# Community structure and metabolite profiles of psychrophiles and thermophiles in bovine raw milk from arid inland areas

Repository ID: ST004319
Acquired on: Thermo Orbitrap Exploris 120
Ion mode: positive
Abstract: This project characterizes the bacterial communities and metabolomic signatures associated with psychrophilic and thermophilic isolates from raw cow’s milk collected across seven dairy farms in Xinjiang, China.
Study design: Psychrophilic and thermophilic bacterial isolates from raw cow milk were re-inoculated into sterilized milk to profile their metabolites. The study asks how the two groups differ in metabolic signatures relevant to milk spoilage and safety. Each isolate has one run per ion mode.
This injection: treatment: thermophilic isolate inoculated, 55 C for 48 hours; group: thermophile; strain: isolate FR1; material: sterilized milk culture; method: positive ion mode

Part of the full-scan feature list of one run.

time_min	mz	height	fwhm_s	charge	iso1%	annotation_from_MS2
5.63	111.5195	8.4e5	3	-	-
5.65	286.3115	4.0e6	2	1	19	C18H40NO+
5.65	111.0205	1.8e6	30	-	-
5.66	272.2958	1.5e7	2	1	19	C17H38NO+
5.67	226.1234	1.5e6	2	1	19	C15H16NO+
5.67	111.5195	1.1e6	3	-	-
5.67	437.1949	1.1e6	2	1	28
5.70	316.3219	1.0e8	3	1	21	C19H42NO2+
5.70	338.3040	9.5e5	3	1	21	C19H41NNaO2+
5.71	360.3484	1.6e6	2	1	22	C21H46NO3+
5.72	362.2989	2.3e6	3	2	46
5.73	272.2957	1.7e7	3	1	19
5.73	332.3171	1.3e6	3	1	18	C19H42NO3+
5.74	492.2946	8.6e5	2	1	33
5.74	304.3009	2.4e6	2	1	22	C21H38N+
5.76	256.3008	1.8e7	3	1	20	C17H38N [M]+
5.78	110.0203	1.3e6	18	-	-
5.80	398.2427	1.9e7	3	1	23
5.80	393.2876	1.9e7	3	1	24
5.80	376.2607	1.8e7	2	1	24	C21H34N3O3+
5.80	421.3189	8.8e6	3	1	24
5.80	768.5403	1.4e6	2	1	46
5.80	773.4960	1.1e6	2	1	49
5.82	592.4363	8.6e5	3	2	72
5.83	179.1072	2.4e6	2	1	12	C11H15O2+
5.83	570.4232	1.5e6	3	2	64
5.83	572.9006	9.9e5	2	2	59
5.84	550.8874	1.4e6	2	2	62
5.84	548.4099	2.1e6	2	2	65
5.85	528.8740	2.0e6	3	2	55
5.85	460.2708	7.9e6	2	1	29
5.85	526.3966	3.2e6	2	2	57
5.85	453.1688	1.2e6	3	1	28	C24H30KO6+
5.85	517.8831	9.9e5	3	2	52
5.86	437.1948	2.1e7	3	1	27	C24H30NaO6+
5.86	415.2129	2.0e7	2	1	25
5.86	432.2394	7.4e6	3	1	26
5.86	504.3836	3.4e6	3	2	57
5.86	506.8608	2.9e6	2	2	50
5.86	851.3999	2.5e6	2	1	55
5.86	495.8701	1.5e6	3	2	51
5.86	473.8567	1.4e6	3	2	51
5.87	484.8477	2.9e6	3	2	52
5.87	482.3703	2.9e6	3	2	57
5.87	451.8437	1.4e6	3	2	53
5.87	902.6798	1.3e6	2	1	50
5.88	460.3571	2.4e6	3	2	53
5.88	462.8347	2.3e6	3	2	49
5.88	438.3438	1.6e6	3	2	46
5.88	416.3307	1.1e6	3	2	42
5.88	330.3377	2.8e7	3	1	22	C20H44NO2+
5.88	440.8215	1.9e6	3	2	46
5.88	429.8304	9.6e5	3	2	58
5.88	396.7952	8.4e5	3	2	47
5.88	858.6536	2.0e6	3	1	53
5.88	111.0205	1.4e6	1	-	-
5.88	418.8084	9.8e5	4	2	51
5.89	814.6275	2.6e6	3	1	49
5.89	374.3640	1.7e6	3	1	25
5.89	281.2960	8.9e5	2	1	20
5.90	770.6007	2.7e6	3	1	44
5.90	346.3327	9.3e5	3	1	22
5.90	256.2279	8.4e5	4	1	19	C15H30NO2+
5.90	286.3114	4.3e6	3	1	20
5.90	726.5742	2.6e6	3	1	44
5.90	682.5480	2.2e6	4	1	39
5.90	638.5220	2.0e6	3	1	38
5.90	605.4441	9.7e5	3	2	73
5.91	323.1476	9.4e5	4	1	17
5.92	550.4694	9.3e5	3	-	-	C30H64NO7+
5.92	585.9084	9.2e5	3	2	65
5.92	561.4177	2.7e6	2	2	58
5.92	563.8952	1.6e6	2	2	58
5.92	583.4309	1.5e6	3	2	61
5.93	539.4046	3.1e6	3	2	59
5.93	541.8820	2.1e6	3	2	61
5.93	530.8911	9.4e5	3	2	61
5.94	508.8778	1.3e6	3	2	60
5.94	517.3914	3.1e6	3	2	62
5.94	519.8689	2.8e6	3	2	61
5.95	495.3783	3.2e6	3	2	59
5.95	497.8558	2.7e6	3	2	63
5.95	473.3650	2.3e6	3	2	59
5.95	486.8649	1.6e6	3	2	60
5.96	475.8426	2.4e6	3	2	55
5.96	464.8516	1.4e6	3	2	53
5.96	928.6958	1.3e6	3	1	54
5.96	431.8162	1.2e6	3	2	50
5.96	429.3386	1.1e6	3	2	53
5.97	884.6694	2.0e6	3	1	51
5.97	451.3519	1.9e6	4	2	61
5.97	453.8295	1.9e6	3	2	54
5.97	442.8385	1.3e6	3	2	46
5.97	409.8031	1.0e6	3	2	47
5.97	415.2129	3.4e6	3	1	29
5.97	358.3692	1.8e6	3	1	25	C22H48NO2+
5.97	420.8254	7.7e5	3	2	52
5.98	594.4957	2.0e6	3	1	36
5.98	840.6431	2.7e6	3	1	47
5.98	550.4694	2.4e6	2	1	32	C30H64NO7+
5.98	418.3904	1.5e6	3	1	28	C24H52NO4+
5.98	111.0205	1.3e6	11	-	-
5.99	796.6165	3.0e6	3	1	51
5.99	493.2824	8.0e5	2	1	33
6.00	752.5900	3.0e6	5	1	47
6.00	506.4429	2.4e6	2	1	30
6.00	664.5375	2.4e6	6	1	41
6.00	344.3170	8.1e5	3	1	23
6.00	708.5637	2.7e6	6	1	42
6.00	462.4168	2.2e6	2	1	27
6.00	314.3428	6.0e6	3	1	23	C20H44NO+
6.00	400.3798	1.1e6	3	1	25
6.00	356.3534	7.9e5	4	1	22	C22H46NO2+
6.02	256.3007	1.0e6	3	1	16	C17H38N+
6.04	376.3146	9.8e5	4	2	53
6.05	522.3758	8.5e5	7	2	54
6.05	332.3324	9.6e5	3	1	29	C23H42N [M]+
6.06	620.5115	2.3e6	3	1	39	C34H70NO8+
6.07	576.4849	2.5e6	3	1	36	C32H66NO7+
6.07	444.4062	1.6e6	3	1	33	C26H54NO4+
6.08	532.4587	2.5e6	3	1	33	C30H62NO6+
6.09	488.4324	2.5e6	3	1	30	C28H58NO5+
6.09	111.0205	1.1e6	4	-	-
6.09	330.3014	1.8e6	3	1	21	C19H40NO3+
6.09	177.1279	1.7e6	3	1	15	C12H17O+
6.09	500.3627	9.7e5	7	2	49
6.11	195.1022	1.1e7	2	1	12
6.11	167.0708	3.7e6	2	1	10
6.13	480.8272	8.8e5	7	2	53
6.14	478.3495	9.9e5	8	2	54
6.16	562.4257	9.0e5	2	2	71
6.16	564.9020	8.1e5	3	2	63
6.17	542.8897	1.0e6	3	2	62
6.18	540.4124	1.2e6	3	2	59
6.18	838.4888	1.1e6	3	1	57
6.18	860.4706	1.7e6	3	1	61
6.18	518.3993	1.5e6	2	2	58
6.18	520.8768	1.3e6	2	2	58
6.18	458.8141	9.8e5	6	2	40
6.18	456.3363	8.6e5	8	2	54
6.18	595.4234	8.2e5	7	-	-
6.19	124.0873	3.6e6	34	-	-	C6H10N3+
6.19	498.8637	1.4e6	3	2	56
6.19	496.3862	1.3e6	2	2	57
6.19	474.3728	7.9e5	3	2	56
6.20	476.8504	1.0e6	3	2	62
6.20	575.8879	7.7e5	6	1	34
6.20	573.4103	9.9e5	7	-	-
6.20	454.8373	8.2e5	3	2	48
6.21	886.6849	9.5e5	2	1	53
6.21	553.8746	9.3e5	8	-	-
6.21	436.8009	7.9e5	10	2	50
6.22	358.3691	4.7e7	3	1	25	C22H48NO2+
6.22	440.4111	1.5e6	2	1	30	C27H54NO3+
6.22	842.6588	1.2e6	3	1	56
6.22	402.3953	2.0e6	3	1	30
6.22	340.3492	1.3e6	17	1	11
6.22	551.3969	1.1e6	9	2	53
6.23	798.6323	1.3e6	3	1	47
6.23	666.5533	1.0e6	3	1	43	C36H76NO9+
6.24	338.3429	4.3e7	17	1	24	FA 22:1 amide, C22H43NO [M+H]+
6.24	754.6057	1.3e6	3	1	52
6.24	710.5792	1.0e6	4	1	51
6.24	616.4648	1.0e6	4	1	38
6.24	197.0967	2.6e6	2	1	14	C14H13O+
6.25	374.3640	1.2e6	3	1	25	C22H48NO3+
6.25	314.3428	5.2e6	3	1	23
6.25	572.4385	9.2e5	5	1	32
6.26	306.2438	1.6e6	2	1	21	C19H32NO2+
6.27	529.3836	1.2e6	8	-	-
6.27	531.8613	1.1e6	8	2	66
6.29	253.1806	3.7e6	3	1	15	C15H25O3+
6.29	280.2643	1.7e6	3	1	18
6.30	200.2015	2.0e6	3	1	13
6.30	406.0732	1.0e6	2	1	20
6.31	622.5268	1.1e6	3	1	36
6.31	386.4005	8.2e5	3	1	23
6.31	507.3704	1.2e6	8	2	55
6.32	578.5004	1.1e6	2	1	36	C32H68NO7+
6.32	270.3164	1.2e6	4	1	21	C18H40N+
6.33	540.4276	1.8e6	2	1	33	C31H58NO6+
6.33	509.8481	1.1e6	8	1	20
6.33	534.4744	1.2e6	3	1	33
6.33	490.4481	1.1e6	2	1	31	C28H60NO5+
6.33	908.4711	8.4e5	2	1	59
6.34	342.3741	2.1e6	3	1	24
6.35	315.1965	1.0e6	3	1	25	1,4a-dimethyl-9-oxo-7-propan-2-yl-3,4,10,10a-tetrahydro-2H-phenanthrene-1-carboxylic acid, C20H26O3 [M+H]+
6.35	762.5595	8.9e5	6	-	-
6.35	624.4444	8.6e5	6	2	59
6.35	573.4895	1.5e6	69	-	-
6.35	487.8352	1.1e6	8	1	17
6.37	816.2824	7.3e6	3	1	53
6.37	821.2377	3.5e6	3	1	59
6.37	844.3139	1.7e6	3	1	59
6.37	485.3576	1.1e6	9	1	20
6.37	602.4312	9.9e5	7	2	63
6.37	604.9086	8.8e5	8	2	61
6.38	284.3320	6.0e6	4	1	20	C19H42N+
6.38	718.5332	1.1e6	6	1	38
6.38	483.2005	8.0e5	3	1	26
6.39	334.2753	1.2e6	3	1	30	C21H36NO2+
6.41	476.2997	3.3e6	3	1	32
6.41	465.8220	1.2e6	8	-	-
6.43	580.4181	1.0e6	9	2	63
6.43	582.8956	9.6e5	8	1	28
6.44	298.3478	3.5e6	4	1	20	C20H44N+
6.45	558.4049	1.1e6	8	2	64
6.45	674.5105	8.1e5	7	-	-
6.45	284.2958	9.6e6	8	1	20
6.45	312.3636	1.0e6	4	1	22	C21H46N+
6.45	463.3444	9.7e5	8	-	-
6.45	493.3548	8.9e5	3	2	38
6.46	698.4855	9.8e5	69	-	-
6.47	471.3419	8.4e5	3	2	46
6.47	586.4545	8.0e5	4	1	30
6.48	560.8826	1.2e6	8	2	55
6.48	443.8090	1.0e6	7	-	-
6.48	697.4821	2.2e6	65	-	-
6.48	449.3286	8.6e5	3	2	53
6.50	110.0203	3.8e6	8	-	-
6.50	429.7931	8.7e5	2	2	49
6.51	538.3271	8.6e5	3	1	33
6.51	538.8694	1.1e6	8	1	26
6.52	792.5710	7.9e5	3	1	50
6.52	235.1701	6.2e6	3	1	16
6.53	204.1390	1.0e6	2	-	-
6.53	631.4521	9.2e5	8	-	-
6.54	249.1858	3.2e6	3	1	15
6.54	586.4182	1.2e6	2	-	-	C28H60NO11+
6.54	748.5455	1.0e6	3	1	50
6.54	468.4426	8.8e5	3	1	31
6.54	704.5184	1.7e6	3	1	35
6.54	542.3917	1.4e6	3	1	30	C26H56NO10+
6.55	498.3658	1.4e6	3	1	26
6.55	371.2417	9.8e5	3	1	18
6.55	203.1801	2.3e6	3	1	15	C15H23+
6.55	454.3391	1.5e6	3	1	22
6.56	459.2945	1.2e6	3	1	22
6.56	536.3915	1.2e6	9	-	-
6.56	415.2681	1.0e6	2	1	21
6.56	633.9299	7.7e5	7	-	-
6.56	660.4915	1.9e6	3	1	38
6.56	516.8561	1.2e6	8	-	-
6.56	514.3785	1.1e6	7	2	61
6.57	756.5562	8.5e5	65	-	-	PC 34:3, C42H78NO8P [M+H]+
6.57	883.3599	7.9e5	3	1	49
6.58	616.4649	2.1e6	3	1	33	C30H66NO11+
6.59	577.3942	7.9e5	3	1	47
6.60	572.4387	2.5e6	3	1	29
6.61	533.3675	1.1e6	2	1	30
6.62	528.4124	2.5e6	3	1	29
6.62	611.9166	9.3e5	8	2	82
6.62	609.4389	8.6e5	7	2	75
6.62	365.1371	5.1e6	4	1	21
6.62	484.3860	2.4e6	3	1	27
6.62	494.8431	1.2e6	7	2	60
6.62	163.0758	1.2e6	4	1	11	C10H11O2+
6.62	492.3651	1.1e6	7	2	50
6.62	414.3592	8.9e5	3	1	36	C24H48NO4+
6.63	586.3271	1.0e6	3	1	43
6.63	489.3412	1.0e6	3	1	31
6.63	457.2883	1.0e6	6	-	-
6.64	440.3596	2.3e6	3	1	19
6.64	445.3150	1.5e6	3	1	25
6.65	401.2887	2.2e6	3	1	25
6.65	396.3333	1.7e6	3	1	19	C20H46NO6+
6.65	357.2624	1.6e6	2	1	16
6.65	335.2804	8.9e5	3	1	17
6.65	352.3070	8.8e5	3	1	20
6.66	368.4263	1.4e6	3	1	27
6.66	589.9036	9.5e5	7	2	62
6.66	369.2073	1.0e6	3	1	29	C23H29O4+
6.66	587.4261	9.2e5	7	2	68
6.67	425.1976	2.7e6	3	1	26
6.68	310.3116	8.6e6	6	1	22
6.68	219.1751	1.4e6	3	1	18	C15H23O+
6.68	110.0203	6.4e6	10	-	-
6.68	568.4590	1.6e6	2	1	33	C33H62NO6+
6.69	409.2025	9.5e5	3	1	27	C25H29O5+
6.70	472.8298	9.5e5	7	-	-
6.70	567.8904	9.4e5	7	-	-
6.72	124.0873	1.3e7	13	-	-	C6H10N3+
6.72	110.0203	7.4e6	2	-	-
6.72	147.1173	1.2e6	5	-	-
6.72	383.2053	2.3e7	3	1	20
6.72	361.2234	7.8e6	3	1	20	Tributyl citrate, C18H32O7 [M+H]+
6.72	203.1800	3.6e6	5	1	18	C15H23+
6.72	406.2813	2.2e6	3	1	21
6.72	378.2499	1.6e6	3	1	20
6.72	259.1548	1.1e6	3	1	14	C13H23O5+
6.73	565.4126	9.2e5	7	1	22
6.74	110.0203	7.8e6	2	-	-
6.76	149.0236	2.2e7	1	-	-
6.76	312.3635	1.4e6	7	1	27	C21H46N+
6.76	690.5083	8.9e5	47	1	36
6.76	100.1737	1.6e6	6	-	-
6.76	688.4929	1.6e6	59	-	-	C37H71NO8P+
6.76	672.4699	1.1e6	63	-	-
6.76	813.6867	9.1e5	69	-	-	SM 42:2;O2, C47H93N2O6P [M+H]+
6.76	599.5054	7.8e5	57	-	-
6.77	306.1196	2.0e6	2	2	37
6.77	279.1599	3.2e7	3	1	19	C16H23O4+
6.77	205.0865	1.4e7	3	1	15	C12H13O3+
6.77	150.0271	2.2e6	3	-	-
6.78	208.0699	2.0e6	3	2	29
6.78	180.0385	8.2e5	3	-	-
6.78	714.5095	1.4e6	57	-	-	C39H73NO8P+
6.78	673.4815	1.0e6	66	-	-
6.79	671.4667	2.4e6	72	-	-	C37H67O8P [M+H]+
6.79	326.3792	8.3e5	6	1	28
6.81	782.5719	1.0e6	68	-	-
6.81	546.3779	8.8e5	5	2	40
6.82	425.1976	1.4e6	3	1	29
6.82	536.1671	1.4e6	30	1	50
6.84	100.1737	2.0e6	5	-	-
6.84	524.3637	8.8e5	6	2	50
6.84	124.0873	1.7e7	7	-	-	C6H10N3+
6.84	110.0203	1.1e7	5	-	-
6.84	504.8276	9.9e5	3	2	72
6.84	502.3500	9.6e5	3	2	60
6.86	482.8143	1.2e6	3	2	55
6.86	331.1219	1.0e6	2	1	15
6.86	480.3364	9.2e5	3	2	47
6.86	100.1737	2.1e6	1	-	-
6.87	460.8012	9.8e5	3	2	61
6.87	523.8640	8.1e5	8	-	-
6.87	353.2479	1.9e6	32	-	-
6.87	898.6124	1.1e6	3	1	47
6.89	110.0203	1.1e7	7	-	-
6.89	859.5412	9.6e5	3	1	48
6.90	854.5863	2.2e6	3	1	41
6.90	272.2593	1.1e6	11	1	23	NAE 14:0, C16H33NO2 [M+H]+
6.90	810.5598	2.5e6	3	1	48
6.90	100.1737	2.3e6	2	-	-
6.90	815.5148	1.4e6	3	1	51
6.92	109.0226	8.1e5	31	-	-
6.93	766.5332	3.5e6	3	1	45
6.93	771.4878	2.0e6	3	1	43
6.93	228.2329	1.1e6	3	1	18
6.94	284.2958	1.9e7	5	1	19
6.94	722.5070	4.3e6	3	1	43
6.94	727.4625	2.5e6	3	1	41
6.94	353.7496	9.8e5	23	-	-
6.94	596.9114	8.1e5	7	1	22
6.94	100.1737	2.4e6	2	-	-
6.95	110.5221	1.0e6	32	-	-
6.95	552.5084	8.4e5	46	-	-
6.95	566.3585	9.7e5	3	1	31
6.96	678.4806	4.7e6	3	1	40
6.96	100.1737	2.6e6	3	-	-
6.96	683.4352	2.2e6	3	1	42
6.96	332.0929	9.1e5	2	-	-
6.96	396.4576	9.0e5	4	-	-
6.97	110.0203	1.1e7	5	-	-
6.98	312.3271	8.5e6	9	1	22	C20H42NO+
6.98	634.4545	4.1e6	3	1	37	Nonoxynol-9, C33H60O10 [M+NH4]+
6.98	639.4096	1.9e6	3	1	43
6.98	590.4283	3.5e6	3	1	31
6.99	595.3834	1.8e6	4	1	39
6.99	368.3898	1.0e6	19	1	35
7.01	546.4016	2.7e6	3	1	30
7.01	551.3569	1.8e6	4	1	38
7.02	502.3749	2.2e6	3	1	24
7.02	507.3304	2.1e6	3	1	38
7.02	458.3489	1.7e6	3	1	27
7.02	375.2519	1.1e6	3	-	-
7.02	689.4964	9.5e5	23	-	-
7.03	463.3045	2.2e6	3	1	34
7.03	270.1070	8.7e5	1	-	-
7.03	425.2158	2.0e8	3	1	22
7.03	403.2338	5.3e7	3	1	22
7.03	329.1605	1.2e7	3	1	16
7.03	336.3272	1.1e7	5	1	23	C22H41NO [M+H]+
7.03	827.4420	9.1e6	2	1	45
7.03	361.2232	3.3e6	3	1	22	Tributyl citrate, C18H32O7 [M+H]+
7.03	448.2918	3.1e6	3	1	20
7.03	419.2781	2.0e6	3	1	26
7.03	273.0977	1.8e6	3	-	-	C12H17O7+
7.03	456.1694	1.8e6	2	1	22
7.03	100.2852	1.7e6	18	-	-
7.03	249.5936	1.1e6	2	-	-
7.03	430.1937	1.0e6	2	2	46
7.03	414.3229	9.7e5	3	1	32
7.03	217.0348	9.2e5	2	-	-
7.03	493.2032	8.9e5	3	-	-
7.03	503.1585	8.0e5	3	1	34
7.04	100.1737	2.9e6	4	3	15
7.06	479.2637	1.8e6	3	1	30
7.06	597.9002	9.7e5	2	2	57
7.06	614.3581	7.8e5	2	1	34
7.06	110.0203	1.0e7	15	-	-
7.06	295.1736	8.8e5	3	-	-
7.07	203.1800	2.3e6	3	1	15	C15H23+
7.07	502.3181	1.2e7	3	1	31	C29H44NO6+
7.07	528.3337	1.9e6	2	1	35
7.07	298.3113	1.3e6	5	-	-	C19H40NO+
7.07	575.8872	1.1e6	3	2	66
7.08	507.2732	1.5e7	3	1	34
7.08	485.2913	1.1e7	3	1	32	C29H41O6+
7.08	530.3494	4.7e6	3	1	51
